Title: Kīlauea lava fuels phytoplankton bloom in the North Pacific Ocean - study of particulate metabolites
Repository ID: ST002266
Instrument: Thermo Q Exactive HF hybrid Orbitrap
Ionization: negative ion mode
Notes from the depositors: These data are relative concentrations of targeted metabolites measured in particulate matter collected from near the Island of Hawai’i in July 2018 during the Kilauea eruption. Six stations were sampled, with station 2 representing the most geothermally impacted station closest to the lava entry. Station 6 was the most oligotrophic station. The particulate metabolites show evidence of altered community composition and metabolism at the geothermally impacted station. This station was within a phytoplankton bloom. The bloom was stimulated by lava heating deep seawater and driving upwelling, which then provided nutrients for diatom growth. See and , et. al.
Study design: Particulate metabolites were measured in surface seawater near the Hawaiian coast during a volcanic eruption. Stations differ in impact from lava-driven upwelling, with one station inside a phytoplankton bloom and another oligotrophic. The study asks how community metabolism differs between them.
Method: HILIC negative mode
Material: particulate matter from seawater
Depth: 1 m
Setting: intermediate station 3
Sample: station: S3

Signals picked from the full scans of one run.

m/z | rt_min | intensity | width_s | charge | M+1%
142.9164 | 9.04 | 6.0e6 | 34 | - | -
187.0832 | 9.04 | 6.1e5 | 10 | - | -
330.8621 | 9.04 | 5.0e5 | 56 | - | -
375.6056 | 9.04 | 4.5e5 | 5 | - | -
267.0103 | 9.06 | 2.6e6 | 10 | 1 | 8
450.8304 | 9.06 | 4.0e5 | 14 | - | -
452.8283 | 9.07 | 5.3e5 | 13 | - | -
60.9832 | 9.10 | 5.1e5 | 11 | - | -
375.6055 | 9.12 | 1.3e6 | 4 | - | -
298.6868 | 9.12 | 1.1e6 | 17 | - | -
296.6892 | 9.12 | 9.9e5 | 37 | - | -
373.6077 | 9.12 | 8.3e5 | 6 | - | -
377.6035 | 9.12 | 7.4e5 | 3 | - | -
305.6797 | 9.12 | 6.6e5 | 53 | - | -
300.6837 | 9.12 | 4.8e5 | 40 | - | -
294.6911 | 9.12 | 4.2e5 | 6 | - | -
254.8823 | 9.13 | 2.8e6 | 53 | - | -
252.8844 | 9.13 | 2.5e6 | 54 | - | -
280.7145 | 9.13 | 8.1e5 | 37 | - | -
221.8957 | 9.15 | 6.6e5 | 15 | - | -
106.0400 | 9.16 | 8.7e5 | 6 | - | -
151.0254 | 9.19 | 4.5e5 | 8 | - | -
61.0170 | 9.19 | 4.4e5 | 7 | - | -
167.8509 | 9.21 | 6.2e5 | 24 | - | -
114.9352 | 9.21 | 4.5e5 | 23 | - | -
169.8490 | 9.24 | 8.6e5 | 54 | - | -
90.9702 | 9.30 | 9.4e5 | 99 | - | -
106.0400 | 9.32 | 4.3e5 | 7 | - | -
60.9829 | 9.33 | 6.7e5 | 8 | - | -
339.9047 | 9.33 | 5.6e5 | 11 | - | -
337.9066 | 9.35 | 1.1e6 | 11 | - | -
90.9702 | 9.35 | 1.0e6 | 21 | - | -
116.9275 | 9.43 | 4.5e5 | 15 | - | -
114.9352 | 9.43 | 4.1e5 | 11 | - | -
346.8723 | 9.44 | 7.3e5 | 9 | - | -
348.8700 | 9.44 | 4.9e5 | 9 | - | -
123.9011 | 9.47 | 7.2e5 | 11 | - | -
60.9831 | 9.47 | 6.4e5 | 8 | - | -
169.8333 | 9.52 | 6.0e5 | 17 | - | -
215.0327 | 9.58 | 5.7e5 | 12 | - | -
167.8361 | 9.59 | 5.0e5 | 20 | - | -
106.0400 | 9.61 | 4.7e5 | 5 | - | -
134.8937 | 9.62 | 2.4e6 | 40 | - | -
289.0701 | 9.62 | 1.7e6 | 11 | 1 | 10
60.9831 | 9.62 | 5.0e5 | 6 | - | -
155.9104 | 9.64 | 9.9e5 | 12 | 1 | 15
136.8908 | 9.65 | 7.1e5 | 14 | - | -
92.9269 | 9.67 | 1.0e6 | 11 | - | -
134.8642 | 9.68 | 1.7e6 | 57 | - | -
96.9687 | 9.70 | 9.7e5 | 10 | - | -
244.0829 | 9.73 | 6.4e6 | 14 | 1 | 12
132.8670 | 9.73 | 2.6e6 | 19 | - | -
237.1246 | 9.73 | 7.7e5 | 32 | - | -
181.0475 | 9.73 | 6.9e5 | 11 | - | -
166.0364 | 9.75 | 9.3e6 | 12 | 1 | 5
136.8622 | 9.75 | 7.3e5 | 46 | - | -
136.8907 | 9.75 | 7.3e5 | 28 | - | -
202.0135 | 9.75 | 7.1e5 | 12 | - | -
312.9089 | 9.75 | 4.7e5 | 32 | - | -
208.9344 | 9.76 | 4.8e6 | 32 | - | -
210.9315 | 9.76 | 1.9e6 | 33 | - | -
209.9340 | 9.78 | 5.2e5 | 27 | - | -
330.9195 | 9.81 | 5.6e5 | 26 | - | -
132.8669 | 9.85 | 2.2e6 | 8 | - | -
92.9269 | 9.87 | 1.9e6 | 70 | - | -
154.9466 | 9.90 | 4.0e5 | 58 | - | -
129.8920 | 9.91 | 9.9e5 | 15 | - | -
171.0657 | 9.91 | 4.8e5 | 9 | - | -
152.9951 | 9.93 | 5.1e5 | 9 | - | -
286.9124 | 9.96 | 2.1e6 | 32 | - | -
288.9094 | 9.96 | 9.8e5 | 30 | - | -
160.8413 | 9.96 | 4.9e5 | 4 | - | -
197.8077 | 9.96 | 4.1e5 | 4 | - | -
162.8384 | 9.96 | 4.1e5 | 4 | - | -
94.9240 | 9.98 | 1.5e6 | 22 | - | -
172.9574 | 9.98 | 5.8e5 | 54 | - | -
364.8898 | 9.98 | 5.3e5 | 32 | - | -
212.9398 | 9.99 | 5.3e5 | 22 | 1 | 15
292.8919 | 9.99 | 4.1e5 | 47 | - | -
232.9247 | 10.04 | 2.2e6 | 45 | - | -
61.9871 | 10.04 | 1.1e6 | 8 | - | -
94.9240 | 10.07 | 1.3e6 | 50 | - | -
129.8920 | 10.10 | 1.1e6 | 5 | - | -
98.9657 | 10.10 | 9.4e5 | 67 | - | -
96.9687 | 10.13 | 2.3e6 | 66 | - | -
132.8669 | 10.13 | 1.9e6 | 14 | - | -
131.8891 | 10.13 | 1.2e6 | 24 | - | -
155.0012 | 10.14 | 6.6e6 | 14 | 1 | 3
106.0400 | 10.14 | 4.3e5 | 5 | - | -
150.0552 | 10.22 | 1.2e6 | 10 | 1 | 9
244.0828 | 10.24 | 2.4e7 | 10 | 1 | 12
200.0925 | 10.24 | 4.4e5 | 9 | 1 | 9
129.8920 | 10.28 | 1.0e6 | 4 | - | -
168.0329 | 10.28 | 4.0e5 | 9 | - | -
246.0575 | 10.32 | 1.6e6 | 62 | 1 | 8
132.8669 | 10.33 | 1.3e6 | 9 | - | -
196.0646 | 10.35 | 7.3e5 | 61 | - | -
289.0701 | 10.36 | 8.4e5 | 10 | 1 | 11
129.8920 | 10.38 | 1.2e6 | 7 | - | -
217.0483 | 10.41 | 1.2e6 | 20 | - | -
132.8669 | 10.46 | 1.1e6 | 15 | - | -
287.1253 | 10.55 | 7.3e5 | 9 | 1 | 14
167.0130 | 10.74 | 4.1e5 | 11 | - | -
327.1204 | 10.75 | 8.9e5 | 9 | 1 | 15
167.0203 | 10.79 | 1.7e7 | 9 | 1 | 5
245.0434 | 10.83 | 1.7e6 | 6 | 1 | 6
154.0172 | 10.83 | 1.2e6 | 9 | 1 | 3
195.9758 | 10.87 | 7.1e5 | 11 | - | -
160.8414 | 10.90 | 2.9e7 | 5 | - | -
162.8386 | 10.90 | 2.8e7 | 5 | - | -
70.9449 | 10.90 | 2.6e6 | 11 | - | -
72.9419 | 10.90 | 2.0e6 | 12 | - | -
232.9247 | 10.90 | 1.4e6 | 7 | - | -
87.9715 | 10.90 | 1.1e6 | 11 | - | -
142.9720 | 10.90 | 1.1e6 | 11 | - | -
161.8416 | 10.90 | 8.6e5 | 4 | - | -
286.9124 | 10.90 | 7.8e5 | 6 | - | -
166.8334 | 10.90 | 7.1e5 | 4 | - | -
89.9685 | 10.90 | 7.0e5 | 9 | - | -
74.9390 | 10.90 | 4.0e5 | 11 | - | -
140.9750 | 10.91 | 1.1e6 | 11 | - | -
135.0289 | 10.91 | 6.5e5 | 10 | - | -
146.8659 | 10.93 | 9.0e6 | 12 | - | -
144.8688 | 10.93 | 9.0e6 | 11 | - | -
148.8629 | 10.93 | 3.2e6 | 12 | - | -
193.9787 | 10.93 | 5.2e5 | 12 | - | -
234.9206 | 10.94 | 7.8e5 | 5 | - | -
243.0988 | 10.98 | 1.7e6 | 6 | 1 | 10
130.8883 | 10.99 | 3.9e7 | 11 | 1 | 11
128.8912 | 10.99 | 3.4e7 | 11 | 1 | 13
134.8826 | 10.99 | 2.8e6 | 11 | 1 | 6
256.7673 | 10.99 | 8.2e5 | 9 | - | -
345.1310 | 10.99 | 5.9e5 | 6 | 1 | 16
258.7644 | 10.99 | 5.7e5 | 9 | - | -
254.7703 | 10.99 | 5.1e5 | 9 | - | -
232.9248 | 11.01 | 1.7e6 | 4 | - | -
61.9871 | 11.01 | 1.5e6 | 50 | - | -
286.9124 | 11.01 | 1.2e6 | 4 | - | -
174.8387 | 11.01 | 1.1e6 | 4 | - | -
126.9026 | 11.01 | 8.1e5 | 6 | - | -
155.9104 | 11.01 | 8.0e5 | 4 | - | -
110.9250 | 11.01 | 6.9e5 | 4 | 1 | 11
312.9090 | 11.01 | 6.2e5 | 5 | 1 | 26
176.8361 | 11.01 | 6.0e5 | 4 | - | -
157.9075 | 11.01 | 5.7e5 | 4 | - | -
258.9215 | 11.01 | 5.5e5 | 4 | - | -
215.0327 | 11.01 | 5.3e5 | 6 | - | -
330.9196 | 11.01 | 4.6e5 | 5 | 1 | 25
288.9095 | 11.01 | 4.5e5 | 4 | - | -
160.8414 | 11.02 | 1.7e7 | 4 | - | -
162.8384 | 11.02 | 1.6e7 | 4 | - | -
197.8076 | 11.02 | 7.7e6 | 4 | - | -
195.8106 | 11.02 | 6.4e6 | 4 | - | -
199.8047 | 11.02 | 3.9e6 | 4 | - | -
96.9687 | 11.02 | 3.5e6 | 50 | - | -
132.8669 | 11.02 | 2.9e6 | 19 | - | -
134.8642 | 11.02 | 2.2e6 | 11 | - | -
98.9657 | 11.02 | 1.5e6 | 35 | - | -
164.8389 | 11.02 | 1.0e6 | 3 | - | -
136.8622 | 11.02 | 7.8e5 | 16 | - | -
161.8417 | 11.02 | 6.7e5 | 5 | - | -
134.8937 | 11.04 | 1.4e6 | 28 | - | -
108.9364 | 11.05 | 5.5e5 | 25 | - | -
248.9735 | 11.07 | 2.2e7 | 211 | - | -
123.9011 | 11.07 | 6.4e5 | 16 | - | -
61.9871 | 11.12 | 1.7e6 | 19 | - | -
80.9157 | 11.15 | 2.8e6 | 93 | - | -
78.9177 | 11.15 | 2.4e6 | 28 | - | -
155.0585 | 11.15 | 6.1e5 | 10 | - | -
249.9769 | 11.15 | 4.5e5 | 213 | - | -
167.8360 | 11.16 | 4.6e5 | 60 | - | -
74.9926 | 11.28 | 4.1e5 | 24 | - | -
254.8823 | 11.36 | 4.2e5 | 34 | - | -
208.9344 | 11.38 | 2.8e6 | 47 | - | -
166.0537 | 11.39 | 6.8e5 | 205 | - | -
124.0064 | 11.41 | 4.4e6 | 15 | 1 | 3
106.0400 | 11.41 | 7.5e5 | 4 | - | -
169.8333 | 11.41 | 5.1e5 | 62 | - | -
286.9124 | 11.42 | 7.9e5 | 44 | - | -
94.9795 | 11.46 | 4.2e6 | 114 | - | -
252.8843 | 11.46 | 4.5e5 | 35 | - | -
61.9871 | 11.47 | 1.8e6 | 11 | - | -
78.9177 | 11.47 | 1.8e6 | 80 | - | -
210.9315 | 11.47 | 1.1e6 | 47 | - | -
128.0315 | 11.47 | 6.9e5 | 14 | - | -
232.9247 | 11.49 | 6.6e5 | 46 | - | -
154.9466 | 11.52 | 4.4e5 | 41 | - | -
178.0365 | 11.55 | 1.1e6 | 11 | 1 | 9
60.9830 | 11.60 | 4.6e5 | 24 | - | -
197.8076 | 11.61 | 1.6e6 | 4 | - | -
195.8105 | 11.61 | 1.3e6 | 4 | - | -
191.0557 | 11.61 | 1.2e6 | 9 | 1 | 7
199.8046 | 11.61 | 8.2e5 | 5 | - | -
433.0760 | 11.64 | 1.3e6 | 11 | - | -
145.0610 | 11.64 | 1.1e6 | 10 | 1 | 7
352.1464 | 11.64 | 5.3e5 | 12 | - | -
389.1266 | 11.66 | 1.0e7 | 9 | 1 | 1
353.1498 | 11.66 | 4.2e6 | 9 | - | -
388.1232 | 11.66 | 1.4e6 | 9 | - | -
435.0739 | 11.66 | 1.2e6 | 11 | - | -
377.0862 | 11.66 | 4.4e5 | 12 | 1 | 14
390.1197 | 11.67 | 4.4e5 | 9 | - | -
267.0725 | 11.69 | 4.5e6 | 8 | 1 | 10
61.9871 | 11.71 | 1.7e6 | 8 | - | -
106.0400 | 11.72 | 4.5e5 | 5 | - | -
165.0187 | 11.74 | 1.4e6 | 9 | 1 | 9
76.9689 | 11.74 | 8.5e5 | 85 | - | -
121.0285 | 11.74 | 5.6e5 | 13 | 1 | 9
331.1152 | 11.75 | 8.9e5 | 10 | 1 | 16
172.9574 | 11.75 | 6.2e5 | 63 | - | -
283.2647 | 11.75 | 5.2e5 | 235 | - | -
287.1253 | 11.77 | 5.0e5 | 10 | 1 | 14
60.9830 | 11.80 | 4.5e5 | 5 | - | -
219.0509 | 11.81 | 1.9e6 | 10 | 1 | 9
115.0027 | 11.94 | 1.5e6 | 10 | 1 | 5
71.0126 | 11.94 | 7.0e5 | 9 | - | -
165.0187 | 12.06 | 2.1e6 | 10 | 1 | 10
121.0285 | 12.06 | 7.0e5 | 12 | 1 | 10
351.0416 | 12.12 | 3.0e6 | 12 | 1 | 14
346.0564 | 12.12 | 5.7e5 | 11 | 1 | 16
96.9687 | 12.15 | 1.8e6 | 25 | - | -
197.8076 | 12.17 | 5.6e7 | 4 | - | -
195.8107 | 12.17 | 4.5e7 | 5 | - | -
134.8937 | 12.17 | 7.0e6 | 4 | - | -
136.8908 | 12.17 | 2.3e6 | 4 | - | -
169.8334 | 12.17 | 7.3e5 | 13 | - | -
135.8939 | 12.17 | 7.2e5 | 6 | - | -
167.8361 | 12.17 | 7.2e5 | 13 | - | -
116.9275 | 12.17 | 7.1e5 | 29 | - | -
194.9055 | 12.17 | 6.2e5 | 11 | - | -
80.9640 | 12.23 | 4.4e5 | 93 | - | -
61.9871 | 12.38 | 1.6e6 | 27 | - | -
60.9829 | 12.38 | 5.2e5 | 15 | - | -
331.0466 | 12.41 | 6.8e5 | 6 | - | -
315.0694 | 12.41 | 4.1e5 | 6 | 1 | 23
146.0451 | 12.42 | 1.6e7 | 7 | 1 | 5
128.0344 | 12.42 | 2.2e6 | 7 | 1 | 5
102.0550 | 12.42 | 1.9e6 | 7 | 1 | 5
202.0031 | 12.44 | 4.4e5 | 11 | - | -
500.2034 | 12.45 | 1.5e6 | 6 | 1 | 8
317.0553 | 12.47 | 4.3e6 | 8 | 1 | 10
433.0761 | 12.47 | 1.5e6 | 9 | - | -
435.0739 | 12.47 | 1.5e6 | 9 | - | -
335.0989 | 12.47 | 5.2e5 | 8 | - | -
389.1266 | 12.50 | 5.7e6 | 8 | - | -
353.1498 | 12.50 | 4.2e6 | 10 | - | -
391.1234 | 12.50 | 1.9e6 | 8 | - | -
96.9687 | 12.50 | 1.6e6 | 20 | - | -
352.1465 | 12.50 | 5.7e5 | 9 | - | -
388.1233 | 12.52 | 7.7e5 | 9 | - | -
123.9011 | 12.58 | 7.9e5 | 79 | - | -
61.1145 | 12.60 | 4.0e5 | 13 | - | -
60.9829 | 12.61 | 5.5e5 | 7 | - | -
132.0293 | 12.66 | 1.5e6 | 8 | - | -
80.9157 | 12.68 | 1.9e6 | 41 | - | -
60.9829 | 12.73 | 5.2e5 | 8 | - | -
106.0400 | 12.81 | 8.2e5 | 4 | - | -
60.9829 | 12.86 | 5.2e5 | 5 | - | -
61.9871 | 12.87 | 1.3e6 | 4 | - | -
169.8333 | 12.92 | 4.6e5 | 43 | - | -
125.8992 | 12.97 | 4.1e5 | 206 | 1 | 14
60.9829 | 13.00 | 5.0e5 | 9 | - | -
106.0400 | 13.07 | 7.2e5 | 5 | - | -
60.9831 | 13.07 | 5.0e5 | 7 | - | -
121.0434 | 13.08 | 7.9e6 | 8 | 1 | 5
77.0534 | 13.08 | 8.3e5 | 8 | - | -
117.0183 | 13.10 | 1.4e6 | 8 | - | -
123.9011 | 13.13 | 9.4e5 | 39 | - | -
147.0291 | 13.15 | 4.2e5 | 10 | - | -
61.9871 | 13.16 | 1.4e6 | 94 | - | -
60.9829 | 13.18 | 5.5e5 | 15 | - | -
171.0154 | 13.26 | 7.6e5 | 9 | - | -
145.0134 | 13.29 | 4.6e5 | 9 | - | -
78.9177 | 13.32 | 1.2e6 | 37 | - | -
61.0009 | 13.32 | 4.3e5 | 8 | - | -
80.9157 | 13.37 | 1.5e6 | 43 | - | -
60.9831 | 13.47 | 5.6e5 | 15 | - | -
61.1146 | 13.53 | 4.2e5 | 24 | - | -
134.8938 | 13.63 | 3.1e6 | 4 | - | -
136.8908 | 13.63 | 8.7e5 | 4 | - | -
116.9275 | 13.63 | 6.7e5 | 19 | - | -
98.9658 | 13.63 | 6.0e5 | 14 | - | -
167.8361 | 13.63 | 4.8e5 | 5 | - | -
348.8700 | 13.66 | 5.8e5 | 138 | - | -
96.9687 | 13.68 | 1.2e6 | 55 | - | -
165.0187 | 13.71 | 9.5e5 | 9 | 1 | 12
98.9657 | 13.79 | 4.0e5 | 6 | - | -
106.0400 | 13.80 | 9.1e5 | 5 | - | -
133.0134 | 13.84 | 1.9e6 | 10 | 1 | 5
60.9832 | 13.84 | 5.3e5 | 14 | - | -
148.9611 | 13.93 | 5.4e5 | 101 | - | -
90.9702 | 13.96 | 2.5e6 | 206 | - | -
60.9829 | 13.98 | 5.4e5 | 9 | - | -
74.9926 | 14.02 | 6.9e5 | 165 | - | -
346.8722 | 14.04 | 7.2e5 | 205 | - | -
94.9795 | 14.06 | 2.0e6 | 40 | - | -
106.0400 | 14.09 | 5.6e5 | 9 | - | -
60.9824 | 14.19 | 4.7e5 | 5 | - | -
106.0400 | 14.41 | 1.5e6 | 6 | - | -
107.0353 | 14.41 | 6.2e5 | 4 | - | -
109.0397 | 14.41 | 5.7e5 | 4 | - | -
83.0239 | 14.41 | 5.1e5 | 5 | - | -
149.0084 | 14.42 | 8.5e5 | 6 | - | -
171.9907 | 14.44 | 3.3e6 | 6 | - | -
103.9979 | 14.44 | 6.0e5 | 11 | - | -
60.0080 | 14.46 | 1.6e6 | 63 | - | -
61.0007 | 14.46 | 6.3e5 | 56 | - | -
118.9410 | 14.46 | 4.3e5 | 5 | - | -
96.7139 | 14.50 | 2.1e6 | 5 | - | -
97.2049 | 14.50 | 2.1e6 | 26 | - | -
96.9762 | 14.50 | 2.1e6 | 5 | - | -
96.8884 | 14.50 | 8.1e5 | 24 | - | -
195.6293 | 14.50 | 4.1e5 | 14 | - | -
97.9583 | 14.52 | 1.8e7 | 27 | - | -
176.9164 | 14.52 | 5.9e6 | 25 | - | -
314.8649 | 14.52 | 5.8e6 | 28 | - | -
140.9765 | 14.52 | 2.3e6 | 6 | - | -
198.9271 | 14.52 | 6.6e5 | 21 | - | -
96.9589 | 14.53 | 2.2e9 | 27 | 1 | 0
194.9271 | 14.53 | 3.8e8 | 27 | - | -
195.9266 | 14.53 | 6.4e6 | 26 | - | -
316.8613 | 14.53 | 1.7e6 | 24 | - | -
95.9832 | 14.53 | 1.7e6 | 5 | - | -
292.8954 | 14.55 | 2.1e6 | 13 | - | -
227.7883 | 14.55 | 5.6e5 | 7 | - | -
428.8097 | 14.55 | 4.5e5 | 18 | - | -
196.9230 | 14.56 | 3.4e7 | 27 | - | -
79.9562 | 14.56 | 1.9e7 | 24 | - | -
330.8424 | 14.56 | 1.0e7 | 27 | - | -
196.9308 | 14.56 | 6.2e6 | 26 | - | -
81.9520 | 14.56 | 1.5e6 | 22 | - | -
97.0293 | 14.56 | 9.9e5 | 18 | - | -
315.8653 | 14.56 | 9.8e5 | 22 | - | -
390.8635 | 14.56 | 4.3e5 | 9 | - | -
100.9589 | 14.58 | 1.0e6 | 24 | - | -
111.9462 | 14.58 | 7.9e5 | 10 | - | -
80.9640 | 14.58 | 6.6e5 | 21 | - | -
178.9123 | 14.58 | 5.8e5 | 30 | - | -
95.9511 | 14.59 | 7.6e5 | 24 | - | -
96.9767 | 14.61 | 2.9e6 | 20 | - | -
560.8767 | 14.63 | 4.1e5 | 11 | - | -
195.9315 | 14.64 | 1.0e6 | 26 | - | -
227.7837 | 14.64 | 6.3e5 | 20 | - | -
216.9093 | 14.66 | 2.0e6 | 42 | - | -
96.7139 | 14.66 | 1.9e6 | 10 | - | -
255.2333 | 14.66 | 7.7e5 | 146 | - | -
332.8380 | 14.69 | 1.3e6 | 29 | - | -
97.0471 | 14.70 | 4.0e5 | 9 | - | -
198.9187 | 14.72 | 7.7e5 | 26 | - | -
139.0062 | 14.72 | 6.3e5 | 28 | - | -
227.7876 | 14.75 | 4.3e5 | 12 | - | -
88.0028 | 14.77 | 5.5e5 | 41 | - | -
96.8699 | 14.77 | 5.1e5 | 27 | - | -
236.8838 | 14.81 | 1.8e6 | 44 | - | -
254.8945 | 14.81 | 9.6e5 | 36 | - | -
96.7139 | 14.86 | 1.5e6 | 10 | - | -
174.9368 | 14.88 | 2.0e6 | 47 | - | -
61.1147 | 14.88 | 4.6e5 | 17 | - | -
60.8696 | 14.88 | 4.2e5 | 8 | - | -
337.9067 | 14.89 | 1.0e6 | 79 | - | -
216.8968 | 14.89 | 7.3e5 | 29 | - | -
60.9830 | 14.89 | 6.3e5 | 42 | - | -
96.8892 | 14.89 | 4.3e5 | 7 | - | -
339.9047 | 14.94 | 5.7e5 | 81 | - | -
103.9979 | 14.94 | 5.7e5 | 35 | - | -
96.7140 | 14.96 | 9.9e5 | 8 | - | -
60.9833 | 14.96 | 6.5e5 | 7 | - | -
97.0090 | 14.96 | 6.2e5 | 8 | - | -
232.8745 | 14.99 | 1.1e6 | 46 | - | -
152.9168 | 15.02 | 1.5e6 | 40 | - | -
123.9011 | 15.02 | 1.0e6 | 97 | - | -
125.8991 | 15.02 | 5.2e5 | 62 | - | -
60.9919 | 15.08 | 4.0e8 | 627 | - | -
136.9392 | 15.08 | 7.8e5 | 38 | - | -
60.8696 | 15.13 | 4.7e5 | 18 | - | -
90.9703 | 15.15 | 1.1e6 | 11 | - | -
118.9410 | 15.16 | 5.8e5 | 35 | - | -
346.8723 | 15.18 | 6.2e5 | 34 | - | -
249.9769 | 15.20 | 4.0e5 | 200 | - | -
348.8701 | 15.21 | 5.1e5 | 33 | - | -
61.0017 | 15.32 | 5.3e5 | 4 | - | -
450.7929 | 15.32 | 4.6e5 | 38 | - | -
60.9832 | 15.39 | 6.6e5 | 8 | - | -
60.8696 | 15.44 | 4.5e5 | 13 | - | -
214.0707 | 15.45 | 2.3e6 | 624 | - | -
88.9869 | 15.53 | 1.1e6 | 24 | - | -
60.9831 | 15.58 | 6.6e5 | 8 | - | -
106.0400 | 15.66 | 7.2e5 | 6 | - | -
94.9795 | 15.69 | 1.6e6 | 6 | - | -
60.9832 | 15.69 | 6.1e5 | 13 | - | -
259.8398 | 15.74 | 1.4e6 | 23 | - | -
276.8426 | 15.75 | 4.3e5 | 24 | - | -
94.9795 | 15.83 | 1.5e6 | 6 | - | -
179.8821 | 15.90 | 4.7e5 | 27 | - | -
196.8850 | 15.93 | 2.0e6 | 39 | - | -
60.9829 | 15.96 | 6.4e5 | 6 | - | -
320.8282 | 15.99 | 2.7e6 | 12 | - | -
314.8296 | 15.99 | 1.6e6 | 12 | - | -
316.8275 | 15.99 | 1.0e6 | 13 | - | -
322.8309 | 15.99 | 1.0e6 | 12 | - | -
